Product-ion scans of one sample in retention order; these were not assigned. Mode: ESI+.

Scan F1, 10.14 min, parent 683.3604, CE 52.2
<pre>
132.0918: 65
147.1130: 83
159.0769: 104
163.0121: 117
175.0125: 69
337.0193: 1000
393.0818: 368
394.0722: 103
469.1126: 95
469.1616: 72
525.1760: 130
525.2101: 63
526.1772: 110
581.2340: 208
</pre>

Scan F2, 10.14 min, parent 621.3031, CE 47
<pre>
143.0833: 137
147.1136: 192
165.0277: 455
175.0134: 154
184.0687: 355
227.0478: 124
235.1210: 200
241.0589: 138
253.1307: 114
353.1812: 260
415.1349: 554
433.1548: 183
565.2388: 1000
621.2996: 420
</pre>

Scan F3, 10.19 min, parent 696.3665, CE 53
<pre>
133.0998: 58
141.0668: 108
147.1141: 445
163.0123: 128
175.0133: 60
227.0425: 84
239.0430: 169
337.0182: 1000
338.0219: 89
393.0811: 303
469.1090: 142
525.1703: 184
581.2394: 131
582.2378: 72
</pre>

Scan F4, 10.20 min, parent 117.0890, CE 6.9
<pre>
103.0530: 660
104.0656: 792
115.0502: 1000
</pre>

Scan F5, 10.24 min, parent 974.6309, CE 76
<pre>
151.0103: 1000
295.1041: 323
393.0765: 334
418.2879: 582
589.5381: 81
</pre>

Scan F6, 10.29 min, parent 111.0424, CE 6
<pre>
110.0988: 30
111.0434: 1000
111.0737: 26
</pre>

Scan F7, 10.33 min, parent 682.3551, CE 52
<pre>
143.0802: 411
147.1252: 518
163.0132: 525
165.0289: 571
227.0394: 192
239.0565: 256
241.0587: 273
297.1234: 246
337.0189: 1000
393.0769: 549
413.0415: 225
469.1054: 398
525.1660: 500
581.2343: 717
</pre>

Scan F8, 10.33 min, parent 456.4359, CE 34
<pre>
101.0585: 82
102.0905: 291
123.1133: 95
142.1192: 80
200.1978: 538
201.2013: 101
218.2074: 116
227.1988: 407
228.1988: 83
228.2275: 129
254.1112: 83
256.2590: 456
283.2593: 1000
284.2641: 117
</pre>

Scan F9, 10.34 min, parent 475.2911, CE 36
<pre>
105.0673: 95
107.0471: 84
107.0837: 194
109.1056: 66
119.0826: 130
137.1285: 64
147.1117: 98
171.1114: 106
175.1384: 86
251.0432: 1000
305.1255: 122
307.1033: 433
325.2993: 77
418.2393: 83
</pre>

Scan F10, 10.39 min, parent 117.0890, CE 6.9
<pre>
103.0513: 823
115.0529: 1000
</pre>

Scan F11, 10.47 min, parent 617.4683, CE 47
<pre>
111.1134: 177
121.0973: 486
127.0356: 462
134.0659: 180
184.0716: 296
195.0937: 190
199.1078: 203
220.1743: 385
225.0947: 192
245.1543: 337
264.2588: 206
337.2296: 1000
339.2380: 187
617.4661: 370
</pre>

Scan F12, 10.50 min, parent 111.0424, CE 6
<pre>
110.0553: 57
111.0425: 1000
111.0774: 114
111.2202: 11
</pre>

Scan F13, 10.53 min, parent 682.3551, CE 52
<pre>
109.1080: 191
115.0518: 332
123.1133: 243
161.0935: 375
184.0716: 319
185.0919: 216
252.2634: 220
262.2549: 216
264.2643: 879
299.1504: 163
337.0174: 1000
393.0867: 500
557.4843: 239
581.2303: 413
</pre>

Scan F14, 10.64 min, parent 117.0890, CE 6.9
<pre>
115.0516: 1000
117.0873: 519
</pre>

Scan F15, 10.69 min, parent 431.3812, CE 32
<pre>
105.0675: 35
109.0986: 31
121.0626: 26
136.0855: 48
137.0957: 47
149.0933: 47
163.1073: 56
164.0815: 243
165.0885: 1000
166.0921: 87
177.0887: 61
191.1031: 78
205.1194: 54
</pre>

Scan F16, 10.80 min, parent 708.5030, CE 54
<pre>
104.1054: 47
124.9987: 202
126.0007: 26
166.0588: 29
184.0705: 1000
185.0743: 258
186.0753: 99
227.1975: 27
327.0720: 34
383.1352: 106
439.1968: 160
495.2591: 171
</pre>

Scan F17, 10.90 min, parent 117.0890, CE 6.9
<pre>
117.0195: 727
117.0685: 1000
</pre>

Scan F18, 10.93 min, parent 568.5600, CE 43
<pre>
102.0900: 382
104.1034: 57
256.2598: 49
283.2584: 373
284.2591: 47
284.2908: 975
285.2921: 50
302.3023: 118
310.3122: 50
311.2900: 1000
312.3202: 423
313.3265: 48
339.3177: 35
568.5623: 124
</pre>

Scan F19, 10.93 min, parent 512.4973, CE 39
<pre>
102.0872: 166
111.1145: 45
136.1302: 40
166.0640: 40
228.2269: 262
229.2298: 33
256.2596: 1000
257.2639: 94
274.2666: 162
283.2591: 936
284.2639: 110
284.2868: 53
311.2902: 180
512.4945: 49
</pre>

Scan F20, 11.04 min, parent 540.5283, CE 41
<pre>
100.0732: 102
102.0903: 159
123.1137: 128
177.1628: 94
256.2605: 813
274.2653: 114
283.2599: 289
284.2929: 240
285.3211: 105
302.2978: 71
311.2900: 1000
312.2903: 126
312.3210: 92
540.5305: 121
</pre>

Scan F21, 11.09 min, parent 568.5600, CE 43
<pre>
102.0892: 312
107.0853: 73
116.1056: 81
124.9957: 184
135.1167: 79
238.2448: 65
257.2623: 93
283.2585: 358
284.2903: 996
302.2991: 104
311.2896: 1000
312.3232: 390
313.3239: 69
330.3489: 58
</pre>

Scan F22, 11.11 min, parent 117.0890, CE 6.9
<pre>
117.0652: 1000
</pre>

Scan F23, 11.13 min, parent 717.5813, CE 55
<pre>
102.0872: 37
105.0673: 28
107.0835: 49
109.0999: 27
124.9986: 73
133.0963: 21
137.1317: 27
184.0700: 1000
185.0718: 26
246.2240: 23
282.2703: 29
</pre>

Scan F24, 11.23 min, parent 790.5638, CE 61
<pre>
104.1052: 36
124.9976: 281
166.0598: 30
184.0707: 1000
185.0736: 162
186.0745: 49
</pre>

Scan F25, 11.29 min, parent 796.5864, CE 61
<pre>
104.1055: 42
124.9978: 198
166.0603: 29
184.0704: 1000
185.0740: 66
</pre>

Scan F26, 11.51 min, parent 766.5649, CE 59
<pre>
104.1061: 148
124.9980: 144
166.0604: 23
167.0618: 24
184.0703: 1000
185.0736: 178
186.0750: 57
187.0784: 33
</pre>

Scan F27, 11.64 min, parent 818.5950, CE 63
<pre>
104.1048: 31
124.9980: 245
126.0013: 36
166.0595: 48
184.0704: 1000
185.0738: 161
186.0740: 48
</pre>

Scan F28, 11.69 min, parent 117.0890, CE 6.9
<pre>
115.0500: 1000
117.0892: 579
</pre>

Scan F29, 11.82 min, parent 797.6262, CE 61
<pre>
104.1049: 46
124.9977: 235
166.0603: 44
184.0703: 1000
185.0737: 23
</pre>

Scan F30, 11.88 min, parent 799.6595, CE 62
<pre>
104.1040: 38
124.9978: 259
166.0602: 43
184.0701: 1000
185.0748: 74
</pre>

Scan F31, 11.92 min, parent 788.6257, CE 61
<pre>
104.1054: 27
124.9982: 178
184.0709: 1000
184.1216: 25
185.0749: 42
</pre>

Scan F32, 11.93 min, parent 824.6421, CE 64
<pre>
109.1002: 56
111.1151: 21
124.9979: 182
146.9798: 35
166.0611: 66
184.0703: 1000
185.0733: 60
</pre>

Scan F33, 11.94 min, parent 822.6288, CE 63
<pre>
104.1040: 35
109.0963: 32
124.9984: 247
146.9779: 45
162.9447: 34
166.0600: 40
184.0698: 1000
185.0738: 39
638.5728: 22
</pre>

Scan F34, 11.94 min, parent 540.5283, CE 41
<pre>
102.0903: 242
109.0963: 41
212.2321: 31
256.2594: 1000
257.2574: 53
273.3317: 45
282.2766: 230
283.2578: 183
283.2764: 127
284.2903: 215
302.3015: 52
311.2892: 537
312.2958: 115
540.5342: 44
</pre>

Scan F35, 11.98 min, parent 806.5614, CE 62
<pre>
104.1056: 49
124.9971: 227
125.0569: 22
125.9972: 22
129.0051: 39
146.9804: 68
166.0598: 31
184.0701: 1000
185.0736: 141
186.0777: 54
187.0743: 31
390.3660: 27
</pre>

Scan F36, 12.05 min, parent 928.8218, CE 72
<pre>
105.0692: 359
108.0872: 869
110.1025: 580
116.0609: 244
119.0817: 365
157.0974: 112
184.0705: 1000
628.1429: 292
</pre>

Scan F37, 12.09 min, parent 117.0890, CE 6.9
<pre>
117.0656: 1000
117.0873: 735
</pre>

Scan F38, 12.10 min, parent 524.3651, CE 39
<pre>
104.1056: 803
124.9983: 121
126.0011: 21
135.0360: 46
156.1720: 21
157.1746: 24
166.0593: 46
184.0700: 1000
185.0731: 30
258.1064: 44
277.8002: 21
504.3355: 21
</pre>

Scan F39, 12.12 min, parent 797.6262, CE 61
<pre>
104.1049: 30
124.9975: 191
166.0607: 28
184.0703: 1000
185.0736: 32
</pre>

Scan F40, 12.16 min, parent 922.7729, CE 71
<pre>
104.1038: 134
105.1150: 121
120.9627: 101
123.1133: 71
124.9969: 359
146.9760: 80
162.9418: 137
166.0596: 156
184.0704: 1000
185.0732: 171
274.1387: 120
285.9469: 103
434.2649: 69
543.1273: 70
</pre>

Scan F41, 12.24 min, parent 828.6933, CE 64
<pre>
104.1047: 34
124.9976: 156
184.0706: 1000
</pre>

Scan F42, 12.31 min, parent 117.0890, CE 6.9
<pre>
117.0875: 1000
</pre>

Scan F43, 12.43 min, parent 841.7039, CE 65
<pre>
104.1060: 37
124.9974: 135
146.9798: 136
166.0579: 45
184.0705: 1000
185.0729: 67
227.1945: 24
</pre>

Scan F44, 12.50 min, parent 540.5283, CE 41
<pre>
102.0891: 301
109.0993: 61
184.0705: 104
254.2434: 57
256.2593: 1000
257.2626: 96
281.2888: 164
282.2752: 618
283.2579: 501
283.2769: 895
284.2901: 408
311.2906: 918
312.2917: 186
540.5239: 59
</pre>

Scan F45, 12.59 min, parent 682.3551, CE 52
<pre>
105.0679: 491
105.1068: 287
111.0418: 293
147.1139: 531
153.0885: 249
159.0795: 354
163.0129: 334
175.0122: 428
239.0575: 282
283.2541: 259
393.0809: 539
523.9357: 362
525.1781: 386
581.2328: 1000
</pre>

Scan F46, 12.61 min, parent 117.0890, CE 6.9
<pre>
117.0667: 1000
117.0893: 472
</pre>

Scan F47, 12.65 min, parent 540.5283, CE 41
<pre>
102.0890: 106
252.2652: 51
256.2595: 1000
257.2637: 161
274.2668: 141
281.2886: 162
282.2752: 738
283.2584: 300
283.2771: 675
284.2882: 264
285.2940: 73
302.2975: 57
311.2896: 895
312.2940: 150
</pre>

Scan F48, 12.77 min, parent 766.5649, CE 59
<pre>
102.1255: 41
103.1290: 30
111.1138: 23
124.9972: 289
146.9778: 64
153.0685: 24
159.1136: 22
162.9419: 26
166.0612: 31
182.0524: 22
184.0704: 1000
185.0731: 139
186.0781: 22
</pre>

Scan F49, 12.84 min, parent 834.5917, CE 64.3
<pre>
102.0870: 23
104.1051: 88
119.0785: 26
124.9979: 208
135.1126: 32
146.9798: 50
149.1313: 24
184.0703: 1000
185.0758: 32
186.0754: 46
192.0088: 23
359.2038: 22
621.6168: 36
</pre>

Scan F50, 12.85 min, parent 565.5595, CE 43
<pre>
109.0999: 22
281.2922: 25
282.2750: 1000
283.2776: 50
295.8096: 25
299.2949: 22
308.2952: 43
309.3199: 106
310.0182: 30
310.3059: 820
311.3118: 29
314.7939: 20
</pre>

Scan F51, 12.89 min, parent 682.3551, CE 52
<pre>
133.0999: 601
133.1116: 384
159.0797: 221
184.0706: 248
244.2598: 329
247.0820: 451
269.0075: 249
310.3055: 823
332.8984: 251
336.9903: 504
337.0172: 1000
339.1633: 537
364.7513: 233
525.1837: 313
</pre>

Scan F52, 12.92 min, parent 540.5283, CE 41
<pre>
102.0897: 464
132.0855: 71
256.2585: 831
257.2603: 130
274.2667: 91
282.2740: 795
283.2586: 336
283.2783: 1000
284.2886: 293
285.2942: 67
302.2975: 62
311.2887: 823
312.2916: 97
340.3142: 65
</pre>

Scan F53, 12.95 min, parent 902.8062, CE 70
<pre>
111.0767: 74
111.1134: 75
124.9977: 188
141.1235: 96
174.9223: 78
184.0702: 1000
185.0689: 141
234.9995: 263
264.2622: 124
273.9651: 78
278.9914: 136
279.9967: 81
396.9645: 94
478.3227: 82
</pre>

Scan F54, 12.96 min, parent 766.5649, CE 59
<pre>
102.1256: 106
104.1048: 33
124.9975: 181
184.0701: 1000
185.0737: 74
282.2750: 28
655.6174: 20
</pre>

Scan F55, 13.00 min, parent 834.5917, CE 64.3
<pre>
104.1000: 26
123.1138: 23
124.9977: 150
125.9983: 27
146.9796: 93
162.9423: 68
181.0219: 29
184.0708: 1000
185.0733: 85
186.0748: 66
199.1688: 33
598.5526: 23
</pre>

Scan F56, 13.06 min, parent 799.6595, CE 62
<pre>
104.1035: 26
124.9594: 28
124.9984: 310
125.9998: 22
146.9765: 31
184.0702: 1000
185.0690: 48
</pre>

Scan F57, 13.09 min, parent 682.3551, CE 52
<pre>
107.0831: 529
109.0812: 598
114.0852: 479
127.0532: 833
153.1261: 835
161.1242: 406
258.1189: 1000
337.0159: 616
393.0768: 709
413.0416: 435
449.1397: 486
473.2710: 352
525.1786: 829
581.2383: 787
</pre>

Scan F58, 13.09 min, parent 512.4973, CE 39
<pre>
102.0892: 153
104.0240: 41
106.0843: 83
184.0691: 171
228.2255: 118
256.2591: 1000
257.2622: 70
274.2677: 93
282.2765: 46
283.2586: 800
284.2609: 124
284.2872: 38
311.2887: 131
512.4947: 56
</pre>

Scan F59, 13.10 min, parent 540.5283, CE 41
<pre>
102.0894: 129
159.0873: 54
256.2588: 614
257.2599: 74
274.2673: 70
281.2897: 83
282.2763: 476
283.2783: 1000
284.2887: 383
285.2948: 43
302.2975: 37
311.2896: 598
312.2899: 64
540.5242: 56
</pre>

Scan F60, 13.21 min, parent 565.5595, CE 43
<pre>
104.1057: 30
114.0895: 24
170.1078: 29
281.2891: 105
282.2747: 786
283.2777: 21
299.2947: 22
309.3205: 132
310.3064: 1000
310.3550: 29
311.3072: 46
356.3385: 27
</pre>

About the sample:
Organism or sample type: Homo sapiens
Acquired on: Agilent 6550 QTOF
Sample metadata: material: follicular fluid; method: RPLC positive mode; sample source: Follicular fluid; fertility status: Control
Data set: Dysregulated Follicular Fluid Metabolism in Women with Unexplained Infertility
